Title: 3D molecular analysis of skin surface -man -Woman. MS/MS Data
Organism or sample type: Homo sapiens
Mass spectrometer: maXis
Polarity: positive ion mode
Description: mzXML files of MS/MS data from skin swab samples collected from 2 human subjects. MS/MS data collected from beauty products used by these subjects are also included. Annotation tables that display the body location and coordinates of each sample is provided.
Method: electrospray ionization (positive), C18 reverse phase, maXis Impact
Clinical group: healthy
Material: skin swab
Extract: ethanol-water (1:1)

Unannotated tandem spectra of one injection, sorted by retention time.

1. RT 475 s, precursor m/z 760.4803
352.907 <14.1>
401.419 <14.3>
694.450 <59.8>
694.942 <21.6>
695.441 <21.4>
695.954 <16.0>
696.470 <14.9>
716.468 <32.6>
716.963 <23.3>
717.980 <16.0>
719.736 <15.7>
724.442 <14.6>
724.954 <21.4>
756.219 <18.5>
757.243 <14.9>
757.444 <27.2>
757.547 <16.6>
757.598 <18.3>
758.017 <32.6>
758.457 <20.2>
758.934 <38.5>
760.485 <100.0>

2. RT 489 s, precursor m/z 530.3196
75.043 <11.1>
184.884 <9.1>
254.154 <8.9>
311.783 <7.8>
311.920 <8.9>
377.218 <7.6>
417.748 <7.8>
447.905 <8.0>
452.373 <12.4>
474.315 <8.7>
488.719 <7.6>
495.279 <7.6>
495.922 <8.7>
496.329 <100.0>
496.828 <61.3>
497.110 <10.0>
497.338 <11.1>
497.825 <12.0>
498.043 <12.7>
512.169 <12.9>
527.397 <8.2>
528.298 <9.3>

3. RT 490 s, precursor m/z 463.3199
133.088 <54.0>
166.086 <51.0>
167.824 <46.0>
188.099 <50.0>
210.112 <42.0>
230.913 <43.0>
232.128 <42.0>
238.011 <57.0>
243.120 <46.0>
254.138 <51.0>
276.152 <40.0>
327.230 <48.0>
333.188 <78.0>
340.210 <42.0>
345.261 <40.0>
351.196 <88.0>
351.704 <48.0>
363.442 <48.0>
366.267 <57.0>
421.230 <42.0>
452.822 <55.0>
460.276 <100.0>

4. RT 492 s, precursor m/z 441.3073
155.182 <43.4>
171.217 <33.8>
199.123 <44.1>
210.110 <47.1>
232.137 <85.3>
262.191 <30.2>
263.149 <41.9>
276.154 <39.0>
313.312 <30.2>
318.202 <33.8>
329.186 <70.6>
329.687 <41.2>
358.346 <32.3>
394.211 <39.0>
397.299 <36.8>
408.272 <37.5>
408.493 <31.6>
429.745 <32.3>
438.770 <35.3>
438.837 <39.0>
439.328 <40.4>
441.313 <100.0>

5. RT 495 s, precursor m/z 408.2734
141.109 <6.5>
158.974 <18.7>
169.031 <25.2>
311.215 <15.0>
321.227 <19.2>
359.756 <15.0>
362.317 <14.0>
367.289 <20.1>
384.971 <11.7>
387.764 <17.8>
405.281 <15.0>
406.215 <25.2>
406.251 <20.1>
408.274 <100.0>

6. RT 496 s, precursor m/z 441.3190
95.081 <33.2>
111.042 <32.6>
215.185 <26.9>
219.758 <14.3>
228.082 <19.4>
228.961 <30.3>
299.780 <3.4>
305.911 <23.4>
306.890 <15.4>
323.181 <7.4>
323.224 <22.9>
338.871 <13.1>
372.864 <12.6>
379.860 <4.6>
393.357 <13.7>
433.694 <8.6>
436.181 <10.3>
439.319 <21.7>
439.355 <25.1>
441.321 <100.0>

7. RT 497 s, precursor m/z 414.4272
109.100 <25.0>
119.089 <24.1>
133.097 <18.0>
137.132 <17.1>
190.196 <4.8>
213.050 <9.6>
216.920 <20.2>
268.174 <17.1>
305.246 <19.7>
353.266 <12.3>
366.423 <13.2>
375.266 <13.6>
378.395 <4.8>
396.424 <33.3>
397.418 <17.5>
398.422 <18.4>
406.448 <14.5>
414.429 <100.0>

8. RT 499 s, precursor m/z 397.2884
145.039 <22.4>
296.289 <27.2>
315.223 <17.6>
374.818 <16.8>
381.328 <26.4>
395.357 <25.6>
397.288 <100.0>

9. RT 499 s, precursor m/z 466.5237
102.962 <57.4>
130.022 <88.9>
163.078 <53.7>
201.150 <55.5>
214.253 <79.6>
243.297 <81.5>
270.298 <61.1>
270.319 <79.6>
299.353 <68.5>
373.990 <42.6>
407.379 <75.9>
411.769 <59.2>
463.532 <100.0>

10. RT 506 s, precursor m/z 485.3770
185.133 <6.6>
216.917 <11.2>
224.144 <8.9>
294.948 <12.6>
347.021 <9.5>
353.060 <14.4>
374.827 <3.7>
377.196 <11.8>
413.108 <7.8>
442.325 <7.5>
445.307 <3.2>
449.829 <14.4>
460.713 <10.1>
467.217 <9.8>
469.349 <9.8>
479.698 <8.9>
480.038 <11.2>
482.689 <3.7>
483.224 <7.2>
483.362 <10.3>
483.542 <16.1>
485.382 <100.0>

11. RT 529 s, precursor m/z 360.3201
158.964 <39.7>
226.954 <10.7>
235.128 <10.7>
237.962 <10.1>
239.278 <4.0>
322.971 <11.0>
358.101 <9.5>
360.324 <100.0>

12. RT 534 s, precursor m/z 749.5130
106.948 <14.3>
226.951 <28.0>
233.078 <15.1>
331.141 <12.5>
379.927 <14.0>
391.264 <17.2>
408.296 <12.5>
443.322 <15.8>
484.024 <14.0>
505.333 <15.4>
611.440 <20.1>
650.873 <15.8>
660.515 <12.9>
660.848 <12.2>
708.128 <26.2>
709.377 <14.3>
746.455 <15.1>
746.577 <16.5>
747.495 <20.1>
747.864 <17.6>
747.979 <31.2>
749.517 <100.0>
